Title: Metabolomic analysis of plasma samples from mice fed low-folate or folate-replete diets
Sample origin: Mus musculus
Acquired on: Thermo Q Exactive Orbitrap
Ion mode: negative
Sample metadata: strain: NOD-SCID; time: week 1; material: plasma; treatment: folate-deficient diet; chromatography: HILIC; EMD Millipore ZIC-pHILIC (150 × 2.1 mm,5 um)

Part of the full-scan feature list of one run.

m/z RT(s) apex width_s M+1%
269.059 420 4.2e4 13 -
320.048 420 4.1e4 11 -
197.013 420 3.4e4 12 -
105.936 422 3.1e5 241 -
161.010 422 1.2e5 13 -
183.041 422 5.2e4 14 -
188.940 422 4.8e4 60 -
173.958 423 1.7e5 18 15
155.047 423 1.5e5 14 -
156.944 423 5.8e4 17 -
228.932 423 3.5e4 43 -
203.835 424 3.7e5 111 -
114.936 424 2.7e5 90 -
174.955 424 1.1e5 18 -
155.947 424 9.9e4 15 -
187.867 424 3.6e4 105 -
868.696 425 1.8e5 41 -
868.411 425 9.9e4 14 -
395.033 425 7.0e4 12 -
106.041 425 4.5e4 19 -
411.091 425 3.6e4 18 -
234.922 425 3.2e4 18 -
298.914 426 7.2e4 43 -
215.068 426 7.0e4 13 -
241.120 426 4.2e4 14 -
128.072 428 1.6e5 13 -
869.126 428 9.7e4 20 -
233.078 428 8.8e4 13 -
143.047 428 8.4e4 13 -
290.038 428 7.6e4 15 -
377.143 428 4.6e4 52 -
147.067 428 3.6e4 17 -
206.951 428 3.2e4 9 -
293.115 429 4.3e5 15 20
75.009 429 2.3e5 14 -
242.044 429 1.1e5 13 -
189.077 429 8.2e4 31 -
166.994 429 6.3e4 154 -
213.008 429 4.2e4 13 -
113.036 429 3.9e4 51 -
228.088 429 3.9e4 38 -
312.012 429 3.7e4 43 -
327.161 429 3.3e4 13 -
180.034 430 5.9e4 9 -
157.026 430 4.3e4 14 -
221.082 430 3.7e4 44 -
129.020 431 4.0e5 7 -
196.867 431 3.5e5 162 -
151.019 431 8.7e4 11 -
217.109 431 6.5e4 17 -
281.113 431 5.0e4 22 -
259.921 431 3.9e4 84 -
151.017 431 3.7e4 15 -
310.903 431 3.4e4 17 -
168.078 432 8.8e4 11 -
255.133 432 7.8e4 14 -
153.092 432 4.5e4 32 -
342.136 432 4.3e4 25 -
344.148 432 3.2e4 22 -
869.269 433 6.1e4 6 -
166.052 433 5.6e4 8 -
194.069 433 5.1e4 13 -
277.025 433 5.0e4 11 -
470.010 433 3.3e4 41 -
194.869 435 3.8e5 160 -
171.067 435 3.4e5 17 9
248.925 435 3.1e5 19 -
868.840 435 1.8e5 31 -
127.077 435 1.7e5 18 -
239.959 435 1.4e5 19 -
294.994 435 1.4e5 18 -
121.082 435 7.6e4 13 -
195.030 435 7.6e4 14 -
197.082 435 6.7e4 19 -
254.104 435 6.4e4 30 -
303.060 435 4.9e4 8 -
125.036 435 4.9e4 164 -
340.071 435 4.8e4 13 -
217.072 435 4.3e4 90 -
227.794 435 4.0e4 102 -
371.976 435 3.8e4 17 -
323.031 435 3.8e4 14 -
152.024 436 2.7e5 14 -
250.923 436 2.2e5 19 -
372.972 436 1.6e5 14 -
868.983 436 1.6e5 25 -
206.047 436 1.2e5 67 -
213.001 436 9.6e4 14 -
250.072 436 8.2e4 17 -
117.069 436 6.7e4 11 -
152.987 436 5.8e4 13 -
617.341 436 5.7e4 13 -
220.937 436 5.5e4 43 -
135.945 436 3.2e4 65 -
173.008 437 2.9e5 13 -
108.020 437 9.6e4 13 -
868.550 437 9.2e4 21 -
325.043 437 8.6e4 9 -
362.115 437 6.6e4 11 -
293.998 437 5.2e4 12 -
320.896 437 4.5e4 35 -
179.021 438 6.6e4 9 -
122.968 438 5.9e4 46 -
184.062 438 5.6e4 97 -
390.982 438 5.4e4 17 -
252.920 438 5.0e4 18 -
254.016 438 3.8e4 82 -
251.004 438 3.5e4 12 -
261.062 438 3.3e4 18 -
168.050 439 1.9e5 382 -
241.958 439 6.4e4 19 -
216.088 439 4.2e4 17 -
908.925 439 3.4e4 11 -
290.030 439 3.2e4 38 -
151.033 440 9.3e4 8 -
304.068 440 6.9e4 14 -
94.984 440 3.7e4 8 -
165.077 442 1.1e5 12 -
280.903 442 5.8e4 41 -
319.068 442 5.4e4 13 -
869.414 442 3.9e4 11 -
181.037 443 1.3e5 13 -
305.030 443 1.0e5 9 -
634.182 443 6.9e4 86 -
134.973 443 5.0e4 34 -
358.881 443 4.7e4 46 -
871.271 443 3.4e4 9 -
173.057 445 3.2e5 14 -
174.978 445 6.7e4 12 -
345.024 445 5.5e4 12 -
187.098 446 1.7e5 21 -
215.057 446 8.1e4 97 -
729.488 446 4.5e4 9 -
654.158 446 3.4e4 44 -
300.040 448 2.4e5 62 -
326.962 448 2.0e5 11 -
404.939 448 1.3e5 9 21
153.999 448 1.1e5 11 20
100.986 448 8.5e4 382 -
257.115 448 6.6e4 11 -
201.077 448 6.4e4 98 -
298.094 448 6.0e4 11 -
411.091 448 4.1e4 34 -
114.052 448 3.8e4 11 -
364.085 448 3.8e4 11 -
185.094 448 3.4e4 22 -
228.994 448 3.2e4 11 -
225.796 449 1.4e5 109 -
154.049 449 4.0e4 12 -
711.157 449 3.5e4 38 -
288.022 450 1.4e5 11 -
251.102 450 1.3e5 11 -
119.067 450 5.5e4 11 -
850.906 450 4.7e4 32 -
156.067 450 4.7e4 80 -
215.104 450 4.4e4 20 -
325.145 451 6.1e4 12 -
294.036 451 4.1e4 8 -
788.133 451 4.0e4 32 -
300.073 451 3.8e4 14 -
884.544 451 3.5e4 34 -
869.720 452 1.0e5 19 -
710.155 452 7.9e4 34 -
869.518 452 3.9e4 9 -
402.135 454 1.6e5 21 23
361.075 454 3.5e4 13 -
966.689 455 1.7e5 8 -
310.130 455 8.2e4 119 -
317.113 455 4.6e4 5 -
729.345 455 4.0e4 17 -
249.008 456 1.9e5 17 -
858.529 456 4.4e4 75 -
851.239 456 3.4e4 12 -
151.062 457 1.8e5 12 -
369.111 457 5.3e4 20 -
215.141 457 4.4e4 11 -
376.072 457 3.9e4 12 -
790.653 457 3.7e4 13 -
967.133 458 6.2e4 24 -
258.015 458 4.6e4 19 -
391.093 458 3.7e4 20 -
218.023 459 1.2e5 17 -
870.220 459 7.4e4 17 -
333.013 459 5.5e4 13 -
413.137 459 5.5e4 18 -
966.355 461 1.5e5 12 -
966.911 461 1.0e5 26 -
967.245 461 7.7e4 11 -
269.000 461 6.0e4 17 -
159.030 461 5.5e4 19 -
421.080 461 4.9e4 14 -
210.078 461 4.0e4 34 -
126.056 461 3.5e4 66 -
384.001 461 3.3e4 14 -
401.183 462 2.2e5 14 -
269.115 462 2.2e5 18 16
399.098 462 2.0e5 11 21
405.105 462 1.7e5 12 -
805.269 462 1.1e5 12 44
966.131 462 6.4e4 11 250
233.925 462 6.4e4 24 -
319.068 462 4.6e4 18 -
311.114 462 3.9e4 32 -
406.903 462 3.6e4 25 -
98.398 462 3.4e4 82 -
361.008 462 3.3e4 9 -
795.242 463 3.4e5 13 49
189.091 463 3.3e5 13 -
212.076 463 2.7e5 18 -
163.040 463 2.3e5 14 -
432.010 463 1.5e5 12 19
870.019 463 1.3e5 12 -
403.178 463 1.3e5 12 -
119.050 463 1.0e5 13 -
142.999 463 1.0e5 26 -
594.212 463 7.8e4 11 -
172.071 463 6.9e4 12 -
392.147 463 6.3e4 9 -
362.019 463 5.5e4 9 -
586.181 463 5.1e4 11 -
861.556 463 4.6e4 41 50
363.057 463 4.6e4 18 -
870.320 463 4.6e4 9 -
234.922 463 4.1e4 37 -
192.099 463 4.0e4 7 -
424.027 463 3.5e4 11 -
232.925 464 3.7e5 52 -
966.577 464 1.8e5 26 -
217.120 464 1.5e5 11 -
409.125 464 1.2e5 11 -
415.132 464 1.1e5 14 -
292.892 464 1.0e5 53 -
414.000 464 9.8e4 13 -
271.094 464 8.4e4 20 -
181.064 464 6.6e4 13 -
302.056 464 6.3e4 11 -
596.208 464 5.3e4 8 -
851.072 464 5.1e4 26 -
354.084 464 5.0e4 17 -
336.022 464 4.6e4 15 -
604.239 464 4.5e4 13 -
431.107 464 4.5e4 12 -
427.087 464 3.8e4 14 -
371.135 464 3.7e4 13 -
328.156 464 3.4e4 85 -
265.074 464 3.3e4 6 -
360.124 465 2.2e5 31 20
208.994 465 2.2e5 12 -
286.971 465 2.0e5 12 -
869.819 465 1.2e5 12 -
155.002 465 8.4e4 11 -
310.903 465 6.5e4 53 -
302.136 465 6.0e4 18 -
442.037 465 5.1e4 12 -
364.949 465 5.1e4 8 -
228.050 465 4.8e4 17 -
406.109 465 4.1e4 12 -
330.997 465 4.0e4 15 -
185.869 465 3.8e4 62 -
401.158 465 3.6e4 21 -
236.025 465 3.5e4 15 -
869.919 467 1.0e5 18 -
869.618 467 9.2e4 14 -
342.044 467 8.1e4 14 -
304.982 467 7.0e4 13 -
207.997 467 6.8e4 8 -
227.104 467 6.7e4 41 -
342.168 467 6.3e4 22 -
253.020 467 5.9e4 17 -
285.975 467 5.0e4 9 -
859.539 467 3.9e4 77 -
396.866 467 3.9e4 34 -
238.987 467 3.3e4 13 -
242.042 468 1.9e5 19 -
119.035 468 1.6e5 15 -
252.069 468 6.7e4 17 -
243.088 468 4.8e4 137 -
967.023 469 8.9e4 21 -
966.244 469 7.7e4 19 -
308.013 469 5.3e4 20 -
289.105 470 1.0e5 27 -
300.121 470 3.5e4 43 -
225.056 470 3.5e4 39 -
870.119 471 5.6e4 25 -
88.041 471 4.2e4 34 -
351.200 472 4.1e4 9 -
236.060 472 3.7e4 17 -
140.072 474 1.4e5 132 -
304.081 474 3.7e4 9 -
216.088 475 1.2e5 11 -
341.173 475 1.1e5 12 -
111.009 475 8.8e4 26 -
159.078 475 6.5e4 14 -
246.099 475 5.4e4 12 -
386.183 475 4.2e4 90 -
169.124 475 3.3e4 92 -
324.073 476 2.0e5 19 20
141.017 476 5.8e4 11 -
160.098 476 5.1e4 12 -
327.160 476 4.5e4 12 -
244.119 476 3.7e4 135 -
101.025 477 4.1e5 13 -
222.099 477 2.3e5 12 9
290.069 477 4.5e4 14 -
225.039 477 3.6e4 6 -
245.044 477 3.2e4 15 -
216.100 478 1.4e5 15 -
158.119 478 7.3e4 12 -
215.093 478 6.5e4 122 -
83.014 478 3.6e4 25 -
99.045 480 4.0e4 26 -
283.069 481 4.5e4 17 -
416.081 481 3.5e4 15 -
278.071 481 3.4e4 13 -
224.057 482 6.9e4 11 -
173.046 482 6.9e4 149 -
225.089 482 5.4e4 18 -
132.067 482 4.2e4 18 -
343.115 482 3.5e4 8 -
242.115 483 2.5e5 18 10
360.012 483 1.5e5 17 -
113.025 483 1.5e5 20 -
189.041 483 3.4e4 27 -
299.069 483 3.4e4 8 -
794.231 484 3.3e4 11 -
283.030 486 3.8e5 15 7
215.033 486 1.6e5 15 -
366.110 486 1.5e5 11 -
438.985 486 1.2e5 14 29
313.068 486 8.5e4 12 -
159.067 486 4.8e4 41 -
114.020 486 4.8e4 33 -
148.991 486 4.3e4 13 -
251.078 487 1.1e5 10 -
282.034 487 9.4e4 14 -
383.115 487 3.2e4 11 -
301.105 488 8.9e4 13 -
201.125 488 5.4e4 12 -
342.121 488 5.1e4 10 -
153.017 488 4.8e4 12 -
175.073 488 3.4e4 18 -
437.989 488 3.2e4 14 -
132.030 489 2.2e5 14 -
177.077 489 8.2e4 11 -
137.987 489 6.5e4 14 -
217.030 489 5.9e4 14 -
203.093 489 4.1e4 50 -
235.122 489 3.4e4 117 -
276.055 490 1.0e5 10 -
194.940 490 7.0e4 34 -
134.973 490 4.7e4 32 -
204.914 490 4.3e4 28 -
220.083 491 1.3e5 11 -
242.067 491 4.1e4 8 -
146.083 493 7.9e4 26 -
195.075 493 4.2e4 12 -
171.078 493 3.8e4 12 -
338.005 494 1.8e5 9 -
175.062 494 1.4e5 14 -
102.056 494 1.2e5 17 -
344.103 494 7.2e4 9 -
188.940 494 5.6e4 20 -
358.881 494 5.0e4 34 -
94.984 494 4.1e4 22 -
140.978 494 3.7e4 70 -
162.961 495 6.2e4 32 -
228.932 495 5.5e4 20 -
204.031 495 4.6e4 15 -
186.021 495 4.0e4 8 -
312.012 495 3.9e4 27 -
170.053 495 3.2e4 6 -
287.053 496 3.1e5 12 13
111.020 496 1.6e5 12 -
255.954 496 5.5e4 7 -
320.897 496 3.7e4 33 -
202.073 496 3.5e4 14 -
100.041 496 3.3e4 88 -
807.293 497 1.2e5 11 -
359.099 497 5.9e4 11 -
160.062 497 3.8e4 18 -
341.147 499 8.3e4 12 -
807.656 499 6.8e4 6 -
229.072 499 6.0e4 109 -
888.323 499 4.5e4 6 -
195.051 500 3.1e5 12 -
90.971 500 7.9e4 97 -
329.125 500 6.2e4 89 -
133.015 500 6.0e4 13 -
739.849 500 5.1e4 25 -
228.088 500 3.9e4 20 -
739.765 500 3.7e4 8 -
396.972 500 3.6e4 6 -
204.977 500 3.6e4 9 -
267.097 500 3.5e4 11 -
396.168 500 3.2e4 84 -
182.032 501 1.7e5 11 -
173.082 501 1.1e5 11 -
124.015 501 9.4e4 12 -
152.996 501 7.2e4 9 -
378.110 501 6.3e4 9 -
